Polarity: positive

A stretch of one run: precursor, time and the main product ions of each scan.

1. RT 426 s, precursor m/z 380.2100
| m/z | rel. int. |
|---|---|
| 185.0110 | 999 |
| 170.9957 | 655 |
| 199.0274 | 577 |
| 189.0055 | 569 |
| 174.9917 | 340 |
| 199.0010 | 301 |
| 184.9868 | 298 |
| 181.0523 | 283 |
| 142.9994 | 281 |
| 187.0069 | 262 |
| 130.9995 | 239 |
| 167.0365 | 234 |
| 167.0110 | 233 |
| 203.0205 | 212 |
| 191.0000 | 196 |
| 172.9905 | 194 |
| 213.0428 | 178 |
| 176.9867 | 178 |
| 201.0197 | 173 |
| 157.0148 | 168 |
| 140.9921 | 165 |
| 169.0133 | 157 |

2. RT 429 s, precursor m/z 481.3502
| m/z | rel. int. |
|---|---|
| 481.3499 | 999 |
| 184.8909 | 51 |
| 308.2937 | 39 |

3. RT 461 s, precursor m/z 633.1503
| m/z | rel. int. |
|---|---|
| 633.1509 | 999 |
| 357.0701 | 65 |
| 355.0667 | 34 |
| 287.0059 | 24 |
| 223.0634 | 24 |
| 285.0113 | 21 |
| 358.0697 | 21 |
| 299.0608 | 20 |
| 356.0694 | 19 |
| 361.0236 | 16 |
| 268.9962 | 16 |
| 225.0616 | 15 |
| 224.0633 | 14 |
| 281.0460 | 13 |
| 329.2403 | 12 |
| 431.0853 | 12 |
| 359.0235 | 12 |
| 283.0508 | 11 |
| 301.0636 | 11 |
| 300.0652 | 10 |
| 342.0150 | 9 |
| 360.0296 | 9 |

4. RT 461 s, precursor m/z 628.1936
| m/z | rel. int. |
|---|---|
| 355.0706 | 999 |
| 223.0640 | 589 |
| 285.0091 | 395 |
| 299.0636 | 371 |
| 356.0702 | 348 |
| 281.0522 | 296 |
| 225.0456 | 228 |
| 341.0174 | 224 |
| 359.0309 | 223 |
| 357.0682 | 209 |
| 73.0478 | 195 |
| 267.0000 | 190 |
| 371.1007 | 190 |
| 625.0394 | 175 |
| 207.0348 | 142 |
| 429.0908 | 134 |
| 282.0533 | 109 |
| 300.0646 | 88 |
| 297.0826 | 87 |
| 149.0457 | 84 |
| 224.0649 | 83 |
| 286.0074 | 82 |

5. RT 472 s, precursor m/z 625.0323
| m/z | rel. int. |
|---|---|
| 622.0286 | 999 |
| 623.0316 | 173 |
| 540.0061 | 113 |
| 477.9887 | 43 |
| 558.0165 | 37 |
| 393.9706 | 25 |
| 475.9937 | 24 |

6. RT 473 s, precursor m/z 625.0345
| m/z | rel. int. |
|---|---|
| 622.0288 | 999 |
| 623.0317 | 183 |
| 540.0067 | 115 |
| 477.9905 | 45 |
| 558.0172 | 38 |
| 475.9939 | 25 |
| 393.9715 | 25 |
| 455.9866 | 23 |

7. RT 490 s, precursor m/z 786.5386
| m/z | rel. int. |
|---|---|
| 786.5383 | 999 |
| 187.0374 | 597 |
| 148.0037 | 157 |
| 486.2642 | 152 |
| 488.2803 | 136 |
| 184.0742 | 115 |
| 784.1964 | 89 |
| 783.8687 | 87 |
| 504.2736 | 67 |
| 284.8169 | 66 |
| 487.2689 | 64 |
| 133.0851 | 50 |
| 559.5262 | 47 |
| 783.5345 | 45 |
| 188.0391 | 44 |

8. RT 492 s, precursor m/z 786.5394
| m/z | rel. int. |
|---|---|
| 786.5355 | 999 |
| 187.0385 | 445 |
| 486.2642 | 176 |
| 148.0030 | 119 |
| 184.0760 | 90 |
| 504.2714 | 81 |
| 488.2825 | 73 |
| 784.2126 | 62 |
| 783.5463 | 61 |
| 783.8806 | 56 |
| 115.0757 | 47 |
| 784.5242 | 40 |
| 167.0750 | 38 |
| 107.0847 | 37 |
| 505.2596 | 35 |
| 784.5914 | 34 |
| 284.8211 | 33 |
| 361.2560 | 33 |

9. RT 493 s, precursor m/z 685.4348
| m/z | rel. int. |
|---|---|
| 685.4352 | 999 |
| 682.6157 | 291 |
| 683.4319 | 102 |
| 135.1143 | 68 |
| 97.0686 | 63 |
| 195.0043 | 58 |
| 359.0278 | 55 |
| 355.0671 | 54 |

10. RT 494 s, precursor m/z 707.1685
| m/z | rel. int. |
|---|---|
| 707.1677 | 999 |
| 309.2582 | 58 |
| 355.0699 | 48 |
| 357.0665 | 48 |
| 355.2643 | 47 |
| 337.2512 | 40 |
| 356.0737 | 39 |
| 225.0434 | 33 |
| 301.0640 | 29 |
| 164.9247 | 28 |
| 705.4489 | 28 |
| 704.6087 | 26 |
| 359.0265 | 24 |
| 431.0928 | 23 |
| 705.6272 | 22 |
| 704.4623 | 22 |
| 705.5779 | 21 |
| 361.0310 | 21 |
| 145.1009 | 20 |
| 285.0100 | 19 |
| 342.0223 | 19 |
| 703.4661 | 18 |

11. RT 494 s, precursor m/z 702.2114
| m/z | rel. int. |
|---|---|
| 355.0704 | 999 |
| 223.0635 | 413 |
| 356.0711 | 383 |
| 299.0623 | 283 |
| 429.0883 | 270 |
| 359.0265 | 262 |
| 281.0525 | 247 |
| 371.1012 | 227 |
| 341.0171 | 215 |
| 285.0099 | 198 |
| 357.0678 | 181 |
| 225.0442 | 152 |
| 282.0536 | 132 |
| 297.0826 | 131 |
| 430.0865 | 118 |
| 267.0008 | 111 |
| 342.0168 | 101 |
| 372.1019 | 92 |
| 224.0672 | 78 |
| 360.0305 | 78 |
| 431.0866 | 76 |
| 300.0620 | 74 |

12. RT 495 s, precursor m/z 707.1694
| m/z | rel. int. |
|---|---|
| 707.1688 | 999 |
| 357.0671 | 73 |
| 355.0693 | 47 |
| 356.0690 | 32 |
| 299.0608 | 28 |
| 223.0648 | 27 |
| 225.0571 | 24 |
| 431.0848 | 24 |
| 361.0264 | 22 |
| 341.0207 | 19 |
| 287.0098 | 19 |
| 373.0997 | 19 |
| 281.0506 | 19 |
| 301.0587 | 17 |
| 283.0497 | 15 |
| 359.0289 | 14 |
| 285.0099 | 14 |
| 705.6147 | 13 |
| 224.0652 | 12 |
| 300.0652 | 12 |
| 342.0171 | 11 |
| 343.0180 | 11 |

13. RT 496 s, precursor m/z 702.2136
| m/z | rel. int. |
|---|---|
| 355.0703 | 999 |
| 223.0639 | 458 |
| 356.0694 | 425 |
| 359.0291 | 322 |
| 267.0002 | 268 |
| 299.0617 | 262 |
| 285.0093 | 261 |
| 371.0986 | 248 |
| 281.0510 | 247 |
| 429.0875 | 234 |
| 357.0709 | 213 |
| 300.0636 | 171 |
| 341.0212 | 165 |
| 372.1056 | 140 |
| 225.0442 | 138 |
| 297.0811 | 136 |
| 286.0121 | 113 |
| 431.0850 | 105 |
| 430.0964 | 98 |
| 73.0482 | 85 |
| 149.0465 | 84 |
| 207.0318 | 84 |

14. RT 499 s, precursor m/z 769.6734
| m/z | rel. int. |
|---|---|
| 769.6740 | 999 |
| 179.0008 | 343 |
| 194.9962 | 260 |
| 213.0072 | 213 |
| 197.0118 | 176 |
| 164.9856 | 128 |
| 210.9910 | 120 |
| 229.0049 | 120 |
| 180.9796 | 113 |
| 435.2771 | 105 |
| 466.2983 | 98 |
| 180.0003 | 77 |
| 267.0894 | 73 |
| 196.9750 | 59 |
| 195.9977 | 54 |
| 247.0097 | 49 |
| 283.0828 | 42 |
| 126.0207 | 38 |
| 766.8266 | 37 |
| 230.9966 | 37 |
| 182.9956 | 36 |
| 297.1006 | 33 |

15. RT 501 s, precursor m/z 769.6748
| m/z | rel. int. |
|---|---|
| 769.6724 | 999 |
| 179.0007 | 245 |
| 194.9963 | 225 |
| 197.0117 | 160 |
| 213.0053 | 107 |
| 229.0006 | 104 |
| 164.9859 | 102 |
| 466.3032 | 98 |
| 210.9905 | 93 |
| 281.1086 | 86 |
| 249.0784 | 80 |
| 180.9784 | 78 |
| 435.2818 | 75 |
| 267.0917 | 59 |
| 195.9984 | 53 |
| 766.5101 | 50 |
| 230.0008 | 46 |
| 214.9879 | 45 |
| 263.0923 | 42 |
| 265.0745 | 40 |
| 449.2895 | 40 |
| 196.9822 | 38 |

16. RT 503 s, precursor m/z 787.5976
| m/z | rel. int. |
|---|---|
| 187.0372 | 999 |
| 787.5979 | 498 |
| 488.2772 | 367 |
| 148.0040 | 285 |
| 486.2623 | 272 |
| 504.2713 | 174 |
| 623.5546 | 154 |
| 785.5807 | 134 |
| 502.2615 | 118 |
| 184.0763 | 92 |
| 188.0408 | 91 |
| 783.8741 | 86 |
| 785.5199 | 78 |
| 487.2719 | 75 |
| 489.2964 | 64 |
| 784.1797 | 53 |
| 464.2862 | 52 |
| 784.6025 | 51 |
| 659.4995 | 51 |
| 661.5129 | 50 |

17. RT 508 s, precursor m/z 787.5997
| m/z | rel. int. |
|---|---|
| 187.0368 | 999 |
| 787.6016 | 457 |
| 486.2670 | 194 |
| 148.0049 | 147 |
| 488.2760 | 145 |
| 785.5879 | 120 |
| 623.5499 | 115 |
| 504.2743 | 71 |
| 624.5535 | 70 |
| 784.5587 | 64 |
| 184.0709 | 62 |
| 784.1951 | 61 |
| 785.5227 | 61 |
| 783.8846 | 59 |
| 785.8572 | 51 |
| 188.0397 | 48 |
| 508.2519 | 47 |
| 502.2639 | 39 |
| 464.2823 | 38 |
| 661.5092 | 38 |
| 164.9214 | 37 |

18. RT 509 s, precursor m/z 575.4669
| m/z | rel. int. |
|---|---|
| 575.4632 | 999 |
| 321.2395 | 327 |
| 573.4960 | 248 |
| 334.2416 | 149 |
| 352.2490 | 71 |
| 322.2455 | 60 |
| 277.2104 | 59 |
| 573.4088 | 48 |
| 572.4699 | 47 |
| 161.1342 | 46 |
| 321.1742 | 44 |

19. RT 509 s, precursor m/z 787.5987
| m/z | rel. int. |
|---|---|
| 187.0367 | 999 |
| 787.6021 | 779 |
| 486.2661 | 193 |
| 488.2838 | 182 |
| 148.0043 | 139 |
| 184.0719 | 121 |
| 785.5881 | 114 |
| 487.2641 | 110 |
| 623.5473 | 100 |
| 188.0389 | 79 |
| 785.5135 | 78 |
| 504.2848 | 75 |
| 502.2625 | 72 |
| 784.5391 | 53 |
| 489.2842 | 45 |
| 175.1342 | 44 |
| 785.8669 | 44 |
| 205.0475 | 41 |

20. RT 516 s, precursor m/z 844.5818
| m/z | rel. int. |
|---|---|
| 844.5817 | 999 |
| 842.2513 | 36 |
| 841.5861 | 31 |
| 505.3350 | 25 |
| 563.3713 | 19 |

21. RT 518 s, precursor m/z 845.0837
| m/z | rel. int. |
|---|---|
| 845.0844 | 999 |
| 842.5931 | 48 |
| 842.2473 | 47 |
| 843.5697 | 46 |
| 843.5078 | 32 |
| 841.9233 | 26 |
| 505.3463 | 23 |
| 796.5519 | 22 |
| 782.4896 | 21 |

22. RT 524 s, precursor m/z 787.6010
| m/z | rel. int. |
|---|---|
| 187.0373 | 999 |
| 787.5977 | 554 |
| 623.5516 | 115 |
| 488.2821 | 101 |
| 624.5532 | 100 |
| 188.0401 | 74 |
| 487.2754 | 72 |
| 785.5950 | 70 |
| 148.0035 | 60 |
| 486.2658 | 50 |
| 489.2870 | 45 |
| 784.5556 | 39 |
| 508.2528 | 37 |
| 785.1851 | 32 |
| 784.1935 | 27 |

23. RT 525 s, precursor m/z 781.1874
| m/z | rel. int. |
|---|---|
| 781.1865 | 999 |
| 355.0702 | 111 |
| 357.0686 | 96 |
| 356.0705 | 69 |
| 299.0640 | 46 |
| 223.0639 | 42 |
| 372.0989 | 41 |
| 371.0984 | 41 |
| 343.0149 | 39 |
| 301.0605 | 38 |
| 361.0293 | 38 |
| 373.0987 | 32 |
| 430.0848 | 32 |
| 359.0286 | 29 |
| 358.0676 | 28 |
| 281.0519 | 28 |
| 360.0294 | 28 |
| 266.9972 | 27 |
| 429.0895 | 26 |
| 187.0379 | 25 |
| 341.0159 | 25 |
| 300.0673 | 24 |

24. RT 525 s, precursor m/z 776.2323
| m/z | rel. int. |
|---|---|
| 355.0699 | 999 |
| 356.0713 | 362 |
| 371.1026 | 356 |
| 299.0618 | 342 |
| 223.0635 | 340 |
| 429.0884 | 277 |
| 359.0284 | 244 |
| 341.0189 | 230 |
| 285.0106 | 220 |
| 281.0522 | 216 |
| 357.0686 | 186 |
| 372.1031 | 145 |
| 360.0297 | 112 |
| 430.0880 | 109 |
| 300.0606 | 104 |
| 224.0653 | 99 |
| 149.0439 | 94 |
| 297.0842 | 93 |
| 445.1167 | 88 |
| 266.9985 | 81 |
| 282.0511 | 75 |
| 373.0941 | 71 |

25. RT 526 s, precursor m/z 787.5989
| m/z | rel. int. |
|---|---|
| 187.0371 | 999 |
| 784.1856 | 792 |
| 785.1848 | 587 |
| 787.6025 | 445 |
| 488.2794 | 113 |
| 623.5480 | 95 |
| 486.2604 | 82 |
| 148.0037 | 76 |
| 785.5817 | 75 |
| 188.0415 | 73 |
| 624.5511 | 62 |
| 205.0481 | 25 |
| 489.2836 | 25 |

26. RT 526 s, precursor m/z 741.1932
| m/z | rel. int. |
|---|---|
| 299.0628 | 999 |
| 281.0517 | 836 |
| 359.0286 | 477 |
| 341.0179 | 428 |
| 415.0388 | 424 |
| 149.0446 | 420 |
| 147.0660 | 388 |
| 221.0839 | 340 |
| 300.0636 | 329 |
| 225.0439 | 322 |
| 282.0518 | 300 |
| 355.0708 | 282 |
| 239.0960 | 264 |
| 167.0560 | 256 |
| 360.0286 | 189 |
| 344.9775 | 157 |
| 361.0272 | 156 |
| 207.0309 | 150 |
| 326.9680 | 135 |
| 429.0883 | 123 |
| 283.0504 | 118 |
| 73.0473 | 117 |

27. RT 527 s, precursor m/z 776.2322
| m/z | rel. int. |
|---|---|
| 355.0699 | 999 |
| 356.0708 | 458 |
| 223.0632 | 382 |
| 371.1022 | 379 |
| 299.0625 | 340 |
| 285.0095 | 270 |
| 281.0524 | 268 |
| 357.0687 | 246 |
| 341.0177 | 185 |
| 429.0880 | 185 |
| 359.0321 | 176 |
| 267.0002 | 168 |
| 361.0255 | 116 |
| 300.0593 | 111 |
| 372.1004 | 110 |
| 167.0560 | 109 |
| 430.0930 | 90 |
| 360.0249 | 90 |
| 283.0500 | 88 |
| 149.0458 | 83 |
| 297.0840 | 82 |
| 431.0869 | 80 |

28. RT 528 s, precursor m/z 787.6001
| m/z | rel. int. |
|---|---|
| 187.0368 | 999 |
| 787.5986 | 468 |
| 784.1904 | 227 |
| 785.1807 | 176 |
| 488.2806 | 113 |
| 188.0389 | 108 |
| 486.2637 | 103 |
| 623.5539 | 82 |
| 148.0041 | 61 |
| 785.5800 | 56 |
| 624.5551 | 51 |
| 205.0486 | 39 |
| 487.2641 | 32 |
| 489.2877 | 29 |
| 123.0435 | 21 |
| 785.6769 | 20 |

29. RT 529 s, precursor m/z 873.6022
| m/z | rel. int. |
|---|---|
| 873.6005 | 999 |
| 233.1728 | 20 |
| 708.5219 | 20 |
| 679.4638 | 19 |
| 389.2697 | 16 |

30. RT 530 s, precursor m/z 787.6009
| m/z | rel. int. |
|---|---|
| 187.0368 | 999 |
| 787.5987 | 548 |
| 188.0400 | 138 |
| 488.2771 | 104 |
| 623.5471 | 89 |
| 785.5873 | 85 |
| 784.1820 | 71 |
| 148.0027 | 60 |
| 624.5558 | 56 |
| 785.1868 | 54 |
| 489.2825 | 52 |
| 205.0475 | 49 |
| 504.2723 | 39 |
| 486.2655 | 26 |
